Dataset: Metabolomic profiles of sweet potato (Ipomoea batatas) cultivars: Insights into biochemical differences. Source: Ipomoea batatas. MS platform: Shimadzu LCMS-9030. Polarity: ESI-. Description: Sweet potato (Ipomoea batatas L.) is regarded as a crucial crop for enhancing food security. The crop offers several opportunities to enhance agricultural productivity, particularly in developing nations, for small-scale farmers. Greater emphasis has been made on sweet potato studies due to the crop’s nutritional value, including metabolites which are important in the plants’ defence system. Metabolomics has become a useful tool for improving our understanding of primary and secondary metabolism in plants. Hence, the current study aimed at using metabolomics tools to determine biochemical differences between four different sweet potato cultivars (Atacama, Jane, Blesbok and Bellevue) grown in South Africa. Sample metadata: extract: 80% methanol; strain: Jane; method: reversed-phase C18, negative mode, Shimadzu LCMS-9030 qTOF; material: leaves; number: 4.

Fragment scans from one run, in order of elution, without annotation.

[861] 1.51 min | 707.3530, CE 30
strong (>30%): 179.0349 191.0559 353.0882
medium (5-30%): 135.0444 353.2054
weak (<5%): 161.0238 173.0454 191.1397

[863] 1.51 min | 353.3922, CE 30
strong (>30%): 135.0448 179.0347 191.0559
medium (5-30%): 134.0370
weak (<5%): 107.0498 109.0293 111.0451 127.0395 133.0290 135.1062 135.1223 155.0338 161.0241 171.0303 173.0458 191.1361 191.1504

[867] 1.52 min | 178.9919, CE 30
strong (>30%): 134.0378 135.0457

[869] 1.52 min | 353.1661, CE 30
strong (>30%): 135.0447 179.0346 191.0559
medium (5-30%): 134.0368
weak (<5%): 107.0498 109.0296 111.0446 117.0339 127.0396 133.0289 135.1141 135.1263 155.0349 161.0240 173.0453 191.1391 191.1522

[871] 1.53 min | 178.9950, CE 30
strong (>30%): 134.0356

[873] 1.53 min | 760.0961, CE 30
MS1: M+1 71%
strong (>30%): 407.0072 408.0156 425.0210 553.0652
medium (5-30%): 362.0102 364.0271 760.1010

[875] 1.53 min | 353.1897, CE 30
strong (>30%): 135.0447 179.0346 191.0559
medium (5-30%): 134.0366
weak (<5%): 107.0498 111.0449 127.0395 133.0291 135.0181 135.1143 135.1252 155.0346 161.0244 171.0289 173.0452 191.1388 191.1525

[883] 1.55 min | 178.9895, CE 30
strong (>30%): 134.0385 135.0455

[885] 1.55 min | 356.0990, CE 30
strong (>30%): 135.0454 136.0486 191.0549 192.0615 193.0613 194.0645

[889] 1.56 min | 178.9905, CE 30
strong (>30%): 134.0373

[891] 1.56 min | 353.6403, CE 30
strong (>30%): 135.0450 136.0484 180.0383 191.0560 192.0593
medium (5-30%): 134.0369 179.0352
weak (<5%): 107.0503 110.0322 111.0450 127.0403 129.0181 156.0372 161.0252 162.0281 173.0449 174.0495 192.1441

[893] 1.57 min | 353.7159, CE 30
strong (>30%): 135.0444 136.0479 180.0382 191.0558 192.0596
medium (5-30%): 134.0369 162.0274 179.0339
weak (<5%): 110.0333 111.0450 112.0473 127.0392 134.9536 135.1105 155.0314 161.0245 173.0452 174.0487 191.1354 192.1566 192.2255

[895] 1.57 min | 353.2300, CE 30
strong (>30%): 135.0447 179.0346 191.0559
medium (5-30%): 134.0368
weak (<5%): 107.0496 109.0294 111.0448 127.0397 133.0286 135.1113 135.1300 155.0347 161.0245 171.0300 173.0449 191.1396 191.1511

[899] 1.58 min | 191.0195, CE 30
strong (>30%): 111.0083

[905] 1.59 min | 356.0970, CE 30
strong (>30%): 193.0600 194.0612

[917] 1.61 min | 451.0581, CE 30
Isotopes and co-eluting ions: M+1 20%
strong (>30%): 135.0443 179.0348 191.0559

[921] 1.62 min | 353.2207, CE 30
strong (>30%): 135.0447 179.0349 191.0558
medium (5-30%): 134.0367
weak (<5%): 107.0498 111.0446 127.0396 135.1062 135.1154 135.1226 155.0344 161.0240 171.0282 173.0452 191.1297 191.1426

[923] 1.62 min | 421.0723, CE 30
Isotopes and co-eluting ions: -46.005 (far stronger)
strong (>30%): 201.0171 375.0693
medium (5-30%): 134.0377 135.0437 157.0265 179.0343

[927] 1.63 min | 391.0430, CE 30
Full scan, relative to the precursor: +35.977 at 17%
strong (>30%): 135.0439 216.9912

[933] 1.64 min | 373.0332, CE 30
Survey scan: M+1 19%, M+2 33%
strong (>30%): 149.0597 233.0447

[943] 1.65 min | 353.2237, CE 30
strong (>30%): 135.0447 179.0345 191.0560
medium (5-30%): 134.0369
weak (<5%): 107.0497 109.0294 111.0450 127.0395 133.0290 135.1111 135.1223 155.0346 161.0238 173.0451 191.1283 191.1581

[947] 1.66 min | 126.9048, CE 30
strong (>30%): 126.9044

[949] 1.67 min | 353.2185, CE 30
strong (>30%): 135.0448 179.0346 191.0560
medium (5-30%): 134.0369
weak (<5%): 107.0503 109.0288 111.0440 127.0399 133.0276 135.1066 135.1181 155.0346 161.0245 171.0294 173.0452 179.1172 191.1386

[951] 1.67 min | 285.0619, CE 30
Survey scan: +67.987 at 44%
strong (>30%): 108.0209

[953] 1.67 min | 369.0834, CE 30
strong (>30%): 207.0504

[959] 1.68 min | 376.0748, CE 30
strong (>30%): 202.0217

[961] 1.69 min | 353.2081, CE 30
strong (>30%): 135.0446 179.0347 191.0559
medium (5-30%): 134.0368
weak (<5%): 107.0492 109.0288 111.0448 127.0403 135.1132 155.0336 161.0231 171.0285 173.0449 191.1342 191.1502 191.1577

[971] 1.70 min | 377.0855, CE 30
strong (>30%): 267.8110

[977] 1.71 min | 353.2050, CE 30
strong (>30%): 135.0446 179.0346 191.0559
medium (5-30%): 134.0371
weak (<5%): 107.0489 127.0401 133.0281 135.1064 161.0244 173.0477 180.0096 191.1288 191.1445 191.1584

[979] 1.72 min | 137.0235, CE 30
strong (>30%): 108.0212

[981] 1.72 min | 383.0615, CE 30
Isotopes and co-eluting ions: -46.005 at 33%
strong (>30%): 219.0302

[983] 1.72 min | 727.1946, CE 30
strong (>30%): 127.0388 175.0236 199.0250 321.0858

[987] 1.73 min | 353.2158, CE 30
strong (>30%): 135.0447 179.0347 191.0559
medium (5-30%): 127.0402 134.0370 161.0242 173.0449
weak (<5%): 133.0278 135.1091 135.1210 155.0347 179.2314

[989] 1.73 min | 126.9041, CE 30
strong (>30%): 126.9033

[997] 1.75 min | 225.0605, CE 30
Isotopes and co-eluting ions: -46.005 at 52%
strong (>30%): 129.4165

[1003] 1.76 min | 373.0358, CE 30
strong (>30%): 149.0602

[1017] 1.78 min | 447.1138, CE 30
strong (>30%): 152.0117 447.1175

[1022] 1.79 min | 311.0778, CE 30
strong (>30%): 111.0455

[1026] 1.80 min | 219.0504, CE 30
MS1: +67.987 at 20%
strong (>30%): 111.0085

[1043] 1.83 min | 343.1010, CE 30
strong (>30%): 165.0214
